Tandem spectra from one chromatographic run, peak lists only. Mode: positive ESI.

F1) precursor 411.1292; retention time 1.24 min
215.0706:161 229.0847:105 275.1031:109 285.1118:124 305.1098:166 314.1047:148 319.0947:178 320.1133:151 321.1438:123 331.1289:164 333.1062:110 337.1399:206 347.0850:283 347.1232:376 351.1164:250 365.0946:247 365.1359:431 375.1165:489 379.1122:230 393.0889:181 393.1290:999 393.1691:210

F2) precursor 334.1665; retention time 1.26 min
177.0159:87 186.1286:83 194.0811:125 204.1022:83 214.1075:162 227.1061:121 246.1125:182 273.1224:160 275.1021:262 285.1458:88 289.0827:201 289.1187:600 290.1025:116 291.1355:237 299.1030:143 303.1562:190 307.0958:220 307.1305:371 317.0765:232 317.1140:999 317.1493:416 318.0977:233

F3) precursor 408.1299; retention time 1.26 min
208.1169:200 299.0905:133 317.1066:191 319.1252:187 321.1440:138 335.1164:148 345.1040:463 347.1212:255 349.0993:238 349.1396:138 359.1231:137 363.0741:171 363.1172:900 365.1300:151 373.1009:382 373.1396:144 377.0968:184 377.1353:137 391.0629:141 391.1119:999 391.1553:466 392.0980:130

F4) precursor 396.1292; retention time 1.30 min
57.0888:105 290.1038:136 307.1323:218 315.0924:163 319.0916:271 333.1061:334 333.1464:173 335.1251:236 336.1108:105 337.1043:334 347.0892:112 351.0811:104 351.1195:717 351.1569:146 352.1070:238 361.1021:390 361.1408:191 365.0996:267 365.1347:156 379.1148:999 379.1527:560 380.0977:171

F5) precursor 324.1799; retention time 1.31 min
235.1068:130 236.0902:145 251.1017:153 262.1045:229 263.1015:158 263.1375:221 265.0815:195 265.1165:215 279.1001:568 279.1328:327 280.0798:168 280.1136:328 289.1151:220 290.0999:192 293.1111:192 293.1429:313 297.0741:130 297.1100:154 307.0919:713 307.1273:999 307.1643:162 308.1118:374

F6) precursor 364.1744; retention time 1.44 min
274.1064:111 275.1377:103 276.1234:76 291.1314:87 301.1158:101 302.1018:74 303.1322:145 305.1106:152 319.0889:186 319.1280:398 320.1162:140 321.1053:101 321.1458:142 329.1112:162 330.0971:104 333.1073:125 337.1031:102 337.1411:158 347.0859:332 347.1238:999 347.1612:237 348.1053:184

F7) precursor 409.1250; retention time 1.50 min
319.1271:205 329.1084:169 331.0899:193 331.1264:168 335.1216:215 345.1032:429 346.0914:165 347.1190:286 347.1589:177 349.1013:226 363.1157:669 363.1546:215 364.1001:171 364.1410:170 365.1315:151 373.0990:281 373.1400:243 377.0953:147 377.1344:218 391.1087:999 391.1535:628 392.1330:148

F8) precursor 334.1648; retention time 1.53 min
129.1545:77 173.0947:104 187.1104:76 191.0796:148 201.0895:114 208.0597:103 215.0677:101 273.1220:243 274.1066:161 275.1017:190 289.0786:107 289.1162:485 290.1003:228 291.1317:280 299.1017:121 303.1578:106 307.0917:100 307.1283:412 317.0743:237 317.1115:999 317.1452:237 318.0978:264

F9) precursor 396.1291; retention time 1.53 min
264.0848:103 291.0884:150 305.1114:109 307.1267:208 319.0921:181 333.1075:473 334.0920:176 335.1250:132 337.1021:238 337.1388:176 347.1244:129 351.1184:611 351.1536:128 352.1046:187 361.1014:299 361.1403:111 362.0871:204 365.1365:224 379.1115:999 379.1534:624 380.0974:177 380.1364:164

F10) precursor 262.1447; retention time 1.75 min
124.0749:5 216.0643:6 216.0998:14 218.1169:8 234.0751:8 234.1124:9 244.0723:6 244.0946:14 244.1337:11 262.1426:999

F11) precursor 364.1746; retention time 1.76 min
260.0925:82 277.1175:85 291.1324:106 301.0776:89 301.1124:151 302.1012:86 303.1320:147 305.1112:218 319.0901:203 319.1274:419 320.1086:147 321.1434:181 329.1108:164 330.0963:105 333.1073:128 333.1475:84 337.1357:134 347.0848:340 347.1234:999 347.1601:269 348.1056:186 364.1756:74

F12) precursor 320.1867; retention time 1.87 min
214.0859:5 230.1170:8 232.0967:9 242.0789:6 246.1131:10 247.1058:6 256.0962:10 259.1080:6 260.0916:8 274.0710:6 274.1043:19 275.1027:9 275.1377:10 276.1276:10 278.1045:9 292.1183:14 302.0678:9 302.1048:36 302.1408:27 303.0974:19 303.1327:16 320.1850:999

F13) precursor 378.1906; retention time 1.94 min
273.0753:119 289.1179:116 315.0933:139 315.1298:208 317.1114:125 317.1480:134 319.0887:154 319.1276:262 333.1058:582 333.1433:361 334.1299:131 335.1233:151 335.1596:181 343.0894:147 343.1271:255 347.1191:175 351.1212:207 361.1036:841 361.1378:944 361.1785:127 362.1241:113 378.1901:999

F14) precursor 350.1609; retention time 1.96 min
261.1227:100 262.1060:131 277.1184:194 287.1007:125 289.1171:188 291.0977:198 291.1332:153 305.1126:577 305.1492:180 306.0973:120 306.1355:94 307.1289:117 307.1655:147 315.0967:165 315.1326:119 319.0916:92 319.1277:110 323.1245:164 333.1076:999 333.1440:591 334.1289:125 350.1608:153

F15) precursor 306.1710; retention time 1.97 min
218.1170:97 243.1110:80 244.0965:117 245.1288:208 246.1123:110 247.1086:120 261.0871:119 261.1251:383 262.1062:214 263.1022:85 263.1394:163 265.1168:92 271.1083:95 275.1013:162 275.1394:88 279.1006:209 279.1316:242 289.0830:255 289.1181:999 289.1536:176 290.0995:201 306.1716:71

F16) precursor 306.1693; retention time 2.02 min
173.0953:83 216.1023:75 233.1158:80 243.1135:75 244.0973:94 245.1293:136 246.1122:97 247.1102:173 261.0872:106 261.1241:475 262.1059:229 263.1373:168 265.1185:90 275.1027:164 275.1389:139 279.0990:144 279.1336:233 289.0834:251 289.1183:999 289.1544:224 290.1035:224 306.1728:207

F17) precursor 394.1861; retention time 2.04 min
289.1164:117 303.0933:90 304.1203:101 317.1119:104 321.1069:116 331.0824:138 331.1251:230 332.1144:115 333.1464:104 335.1240:252 345.1091:106 349.1023:279 349.1401:508 350.1199:144 351.1526:128 359.1243:353 363.1167:265 377.0976:333 377.1360:999 377.1739:206 378.1155:127 394.1812:198

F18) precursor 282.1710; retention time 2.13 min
208.0965:7 218.1174:6 222.0769:5 222.1489:5 236.0903:11 236.1287:5 246.1128:7 264.0831:19 264.1194:20 264.1599:10 282.1710:999

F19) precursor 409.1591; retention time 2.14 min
319.1278:52 331.0923:45 331.1284:64 335.1228:82 345.1066:105 345.1438:57 346.1301:53 347.1226:82 349.1051:92 349.1407:86 363.1179:193 363.1556:108 365.1734:46 373.1001:81 373.1379:109 374.1268:51 377.0972:54 377.1361:84 391.1077:267 391.1523:313 392.1382:48 409.1585:999

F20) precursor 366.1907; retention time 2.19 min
277.1209:93 289.1172:124 303.0971:111 303.1343:139 304.1191:118 307.0925:93 307.1297:200 321.1090:321 321.1457:248 322.1322:94 323.1263:114 323.1628:91 331.0916:103 331.1288:170 332.1148:82 335.0891:114 335.1252:241 349.1039:491 349.1411:828 349.1783:110 350.1261:132 366.1935:999

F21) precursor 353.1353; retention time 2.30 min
246.1113:32 275.1042:30 279.0995:32 289.1179:45 290.0998:29 291.1340:46 292.1140:32 293.1124:73 303.0979:27 307.0907:29 307.1279:126 308.1100:48 309.1421:28 317.1110:67 318.0992:30 321.1070:105 321.1431:29 335.0857:51 335.1222:354 335.1600:85 336.1067:73 353.1335:999

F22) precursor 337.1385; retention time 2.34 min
220.0966:14 248.1263:14 263.1054:14 273.1240:20 274.1052:18 275.1403:19 276.1208:15 277.1188:46 291.0991:38 291.1348:71 292.1195:28 293.1515:26 301.1161:22 305.1141:48 305.1505:13 309.1125:13 309.1479:16 319.0941:45 319.1300:181 319.1666:36 320.1095:37 337.1415:999

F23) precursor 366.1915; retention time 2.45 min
289.1202:48 293.1128:49 303.0934:33 303.1310:75 304.1152:49 305.1494:53 307.0927:59 307.1283:93 317.1132:39 321.1074:117 321.1442:145 322.1287:48 323.1550:48 331.1283:93 332.1096:54 335.0865:35 335.1238:138 349.1021:146 349.1399:396 349.1764:67 350.1199:81 366.1921:999

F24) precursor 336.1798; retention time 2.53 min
246.1091:8 258.1135:6 262.1053:8 272.0921:9 272.1264:9 273.1229:6 274.1073:6 275.1404:7 276.0849:9 276.1280:10 290.0991:24 290.1435:12 291.1351:13 300.0890:6 304.0777:8 304.1196:10 308.1103:15 318.0995:37 318.1375:49 318.1728:14 319.1298:21 336.1823:999

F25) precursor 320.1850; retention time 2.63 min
232.0970:8 242.1186:7 246.1136:8 258.1140:6 260.0881:10 274.1095:19 274.1471:8 275.1036:7 275.1393:13 276.1208:11 284.1297:9 288.0882:6 288.1270:6 292.1154:19 292.1575:7 302.0680:7 302.1052:31 302.1377:26 302.1785:6 303.0999:7 303.1349:15 320.1872:999

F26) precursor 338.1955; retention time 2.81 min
234.1120:42 250.1061:43 261.1265:46 265.1192:92 276.1223:59 279.0986:79 279.1348:101 280.1160:54 289.1186:67 293.1135:166 293.1488:126 294.1335:81 297.1061:49 303.1328:68 307.0937:63 307.1286:265 321.1089:220 321.1446:489 321.1818:66 322.0922:50 322.1284:128 338.1962:999

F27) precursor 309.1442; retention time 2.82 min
177.1016:15 202.1220:29 204.1376:20 218.1172:26 219.1492:26 230.1170:57 246.1107:15 247.1435:179 248.1276:67 249.1251:25 263.1086:24 263.1389:69 264.1227:31 265.1541:378 274.1062:18 277.1186:60 281.1187:17 281.1508:16 291.0984:62 291.1339:157 292.1170:55 309.1456:999

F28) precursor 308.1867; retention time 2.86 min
220.0956:8 230.0815:5 234.0764:6 234.1118:10 244.0948:9 246.1106:9 248.0907:15 248.1266:7 262.1055:30 262.1428:7 263.1399:10 264.1235:5 272.0922:6 272.1282:7 276.0834:12 276.1225:9 280.1158:17 290.1005:43 290.1365:29 290.1780:8 291.1356:11 308.1867:999

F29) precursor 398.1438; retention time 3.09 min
274.1053:202 292.1172:269 302.1037:207 306.0975:189 306.1313:208 320.1142:449 324.1097:278 330.0992:228 334.1296:576 335.1089:195 338.1245:508 338.1589:186 348.1093:482 352.1410:606 362.1259:539 362.1602:225 366.1208:701 366.1596:217 380.1362:999 380.1747:644 380.2076:188 398.1448:474

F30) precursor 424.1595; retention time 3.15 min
124.0749:277 170.8320:295 186.0917:281 253.1189:286 318.1361:292 347.1241:449 351.1196:458 351.1578:475 365.1342:508 365.1738:321 378.1906:441 379.1493:535 379.1902:377 380.1343:382 389.1317:594 389.1732:361 392.1742:545 393.1304:684 393.1683:488 406.1530:731 407.1435:952 407.1863:999

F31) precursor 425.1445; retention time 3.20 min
118.9057:62 129.1398:55 342.1358:63 346.1280:84 360.1462:55 361.1396:103 362.1273:59 363.1519:90 364.1014:100 364.1765:90 365.1362:123 375.1578:128 379.1535:135 379.1925:64 387.0378:61 392.1392:118 393.1334:177 406.1517:154 406.1871:149 407.1398:228 407.1909:224 425.1467:999

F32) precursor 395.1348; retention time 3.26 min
52.9208:139 53.9271:141 56.9967:125 64.9567:144 79.0030:135 81.9074:132 207.0871:162 317.1157:246 321.1082:282 321.1461:259 334.1319:162 335.1269:392 335.1618:160 348.1091:156 349.1425:573 349.1787:258 363.1205:488 363.1580:706 376.1746:262 376.2141:314 377.1355:510 377.1738:999

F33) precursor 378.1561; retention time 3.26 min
76.0619:23 81.8724:24 100.8690:22 103.9087:24 114.8453:25 164.1423:20 304.1556:36 305.9319:32 319.1241:23 322.3860:23 332.1914:25 335.1616:26 337.2234:28 347.1229:30 347.1588:25 355.7264:24 360.1399:24 360.1808:41 360.2174:28 361.1397:46 361.1772:72 378.1555:999

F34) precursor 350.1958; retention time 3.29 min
258.1110:8 272.0917:7 272.1267:8 286.1072:7 288.1217:8 290.1001:19 290.1414:9 291.1311:8 300.1212:7 304.1180:24 304.1548:9 305.1487:12 314.1017:7 314.1359:8 318.0944:18 318.1407:20 322.1272:10 332.1131:41 332.1501:42 332.1856:52 333.1428:15 350.1958:999

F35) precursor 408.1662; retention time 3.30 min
77.9211:247 92.8784:219 123.8800:175 134.9722:182 209.9254:205 233.2294:193 233.8393:196 315.6740:209 347.1617:244 349.1413:444 359.1254:441 363.1563:428 377.1371:422 377.1731:349 391.1499:999 391.1901:720

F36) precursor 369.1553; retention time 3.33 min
246.1129:143 250.1081:167 252.1218:269 264.1235:166 274.1078:197 278.1012:254 292.1195:368 296.1116:399 306.0991:134 306.1359:477 310.1289:383 320.1146:503 324.1099:175 324.1455:530 334.0943:165 334.1299:394 334.1658:188 338.1207:795 352.1034:395 352.1410:999 352.1772:410 352.2137:174

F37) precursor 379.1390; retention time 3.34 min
53.9752:349 55.0220:323 69.9171:354 73.9456:347 88.9785:359 98.0712:536 99.9594:453 163.1628:349 168.1605:360 202.0885:417 211.1200:371 217.0122:430 226.2671:398 275.0651:406 302.8412:404 319.1301:439 347.1277:755 347.1633:601 360.1456:684 361.1410:812 361.1793:999

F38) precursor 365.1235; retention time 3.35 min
149.1939:138 166.1921:125 171.1248:187 197.8074:118 248.1292:128 260.3012:123 291.1336:269 305.1154:225 305.1505:299 319.1297:291 319.1693:244 320.1127:124 332.1151:199 333.1097:252 333.1459:713 347.1234:347 347.1620:999 347.1966:122 348.1434:125

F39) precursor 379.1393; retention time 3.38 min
54.0828:411 59.0168:421 80.9679:398 117.9491:460 148.8323:432 302.3615:474 319.1306:983 333.1445:593 360.1810:526 361.1399:962 361.1764:999

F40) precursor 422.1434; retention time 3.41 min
51.9852:223 74.0506:232 74.9311:263 91.9075:259 109.9922:281 114.0614:248 131.8656:297 171.1282:277 186.1269:330 192.9244:287 231.1305:301 263.7474:248 273.8773:266 335.0279:320 344.1451:310 348.1052:307 391.1104:372 391.1505:999 405.1178:521 405.1653:954 415.7881:271

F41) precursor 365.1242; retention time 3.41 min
288.1245:244 292.1556:157 302.1037:208 304.1577:166 306.1372:260 306.1703:247 316.1195:146 320.1162:233 320.1517:466 320.1882:183 330.1373:197 333.1453:314 334.0948:146 334.1313:732 334.1695:150 347.1622:403 347.2019:167 348.1089:220 348.1477:999 348.1865:641 348.2213:154 349.1404:210

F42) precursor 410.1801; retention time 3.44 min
66.9850:36 72.0767:36 94.9406:37 234.2585:39 255.9583:42 332.1136:42 346.2053:46 347.1201:83 347.1598:42 350.1569:68 351.1563:87 358.9141:40 365.2118:56 379.1508:153 380.1332:42 393.1651:95 393.2030:72 410.1827:999

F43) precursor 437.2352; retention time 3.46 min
363.1199:5 374.1610:8 375.1516:8 377.1364:8 387.1593:7 391.1508:9 405.1687:18 419.1447:13 419.1875:24 420.1715:7 420.2386:6 437.2384:999

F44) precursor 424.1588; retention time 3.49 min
69.9582:489 85.1012:542 91.0025:629 104.0179:584 115.0588:512 122.9410:518 191.9928:510 262.2628:575 280.0924:569 351.1595:592 388.1756:856 393.1674:999 407.1870:954

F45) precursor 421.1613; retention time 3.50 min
52.0629:21 58.0758:26 67.0005:28 79.9588:25 80.9761:30 90.0700:32 125.9358:28 131.8517:25 185.1339:28 271.8090:31 293.8958:29 300.8818:28 308.0515:28 333.1388:28 343.8943:26 372.2972:29 403.1495:98 403.1874:44 421.1559:999

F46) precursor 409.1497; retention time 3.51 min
83.0211:37 83.9105:31 98.0148:33 135.8979:38 145.1449:33 180.0886:33 187.9032:38 190.9098:32 232.0956:38 234.1614:39 242.8722:33 262.9803:40 275.0631:32 287.7279:35 289.1209:34 349.1412:66 360.7308:40 377.1367:66 377.1740:40 391.1484:68 391.1895:70 409.1550:999

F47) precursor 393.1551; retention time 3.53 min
276.0836:98 307.1350:98 315.1302:177 319.1299:241 327.6855:145 331.1620:186 333.1097:238 333.1453:477 343.1300:161 347.1233:194 347.1620:415 348.1459:198 349.1750:178 351.1230:137 357.1448:171 361.1030:142 361.1416:853 361.1802:240 375.1151:296 375.1569:999 375.1950:413 376.1412:169

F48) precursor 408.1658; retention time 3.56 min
66.0590:401 94.1036:444 112.9983:453 125.9620:422 126.8811:417 127.0922:464 195.0225:469 229.7596:425 309.9333:699 335.9362:420 363.1566:791 377.1317:679 377.1723:743 391.1035:665 391.1506:960 391.1884:999 408.1620:757

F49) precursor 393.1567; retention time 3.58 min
57.9306:240 92.0569:226 112.1329:380 125.8752:271 167.0081:211 173.9238:244 193.9593:248 212.1197:396 287.8882:231 302.1411:254 318.1381:297 334.1306:502 343.1886:267 348.1111:232 348.1468:606 358.1641:429 359.2335:238 362.1274:709 376.1398:747 376.1757:999 376.2124:331

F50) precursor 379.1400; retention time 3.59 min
56.0340:210 65.0631:219 82.0916:165 89.8917:195 103.0234:182 185.0201:203 315.8102:177 316.2868:205 319.1631:234 335.1585:205 347.1242:300 347.1624:444 351.3323:208 361.1396:568 361.1764:999

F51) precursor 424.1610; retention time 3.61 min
67.0034:176 69.8931:222 75.8870:197 91.0013:218 141.1094:200 160.1763:227 216.0646:203 292.0945:249 305.1476:245 318.1753:210 347.1299:225 351.1568:237 365.1735:313 366.1209:377 375.1188:301 379.1556:425 393.1668:459 406.1891:372 407.1821:999 407.2238:308

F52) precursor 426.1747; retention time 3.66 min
156.9900:249 203.0672:245 212.1125:485 245.8286:241 250.1053:361 344.0414:251 346.6988:238 348.1098:312 351.1556:999 352.1622:406 361.9905:262 365.1365:464 365.1755:500 376.1406:464 379.1535:374 380.2059:253 384.1096:247 393.1684:348 407.1413:789 407.1861:456 408.1655:702 408.2016:810

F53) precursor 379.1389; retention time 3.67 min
51.0684:199 51.9725:217 56.0059:222 152.0206:198 198.9060:216 216.1910:199 233.0159:254 248.7635:247 333.1468:421 342.3599:250 347.1255:375 347.1623:515 361.1370:512 361.1775:999

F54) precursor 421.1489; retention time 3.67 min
108.8669:155 193.7938:144 305.1541:154 333.1434:153 347.1243:404 347.1633:180 357.1080:192 357.1453:256 361.0993:174 361.1380:691 371.1205:261 371.1628:170 375.1543:599 376.1406:233 377.1174:146 377.1690:260 378.2710:162 385.1373:160 389.1314:754 389.1768:517 403.1464:999 403.1893:475

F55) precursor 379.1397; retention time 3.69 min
65.9968:234 66.9082:210 84.9094:226 86.1063:281 92.0495:225 127.8300:242 132.9868:237 143.9946:378 164.0189:277 182.8387:324 194.8365:233 279.9163:245 319.1259:303 337.1353:263 347.1238:362 347.1608:999 360.1797:375 361.1358:711 361.1750:869

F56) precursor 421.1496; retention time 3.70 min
52.9258:18 67.1008:23 131.0770:28 142.9753:25 223.8285:23 226.0777:22 245.7479:25 284.0383:23 357.1529:37 361.1413:47 371.1269:38 375.1573:62 375.1907:40 389.1367:50 389.1721:67 403.1484:59 403.1893:100 421.1556:999

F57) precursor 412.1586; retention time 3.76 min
114.0542:383 188.9796:330 192.1020:770 219.8418:390 249.1317:392 271.1308:389 290.1437:395 315.1300:322 318.1758:344 320.1124:400 321.1162:395 331.1351:419 339.1606:339 351.1969:330 352.1408:380 353.1440:836 381.1273:478 385.1391:914 394.1501:529 394.1895:805 395.1476:891 395.1898:999

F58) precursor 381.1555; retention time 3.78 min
61.0456:281 70.9779:317 72.0334:296 87.9352:298 109.8493:328 144.0114:326 161.0412:293 166.1647:349 173.9311:276 289.1208:464 303.6691:278 319.8764:322 321.1462:929 321.1844:300 324.1497:278 335.1638:343 349.1068:335 349.1438:999 363.1191:406 363.1563:894 363.1953:853

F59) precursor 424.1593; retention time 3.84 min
59.0328:870 65.9653:824 84.8721:945 96.0199:911 140.8308:966 152.8478:999 380.3390:904

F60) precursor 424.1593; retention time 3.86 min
57.8997:752 71.0630:765 98.0145:836 104.9663:751 162.1212:823 170.8302:794 203.7874:855 217.2780:825 265.7339:848 334.6546:851 343.3480:896 407.0984:918 407.2236:999

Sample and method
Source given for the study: environmental samples
Acquired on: Q Exactive
Setting: Eastern Tropical North Pacific, deep water (>500 m)
Material: deep seawater dissolved organic matter
Dataset: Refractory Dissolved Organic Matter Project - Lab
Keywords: dissolved organic matter
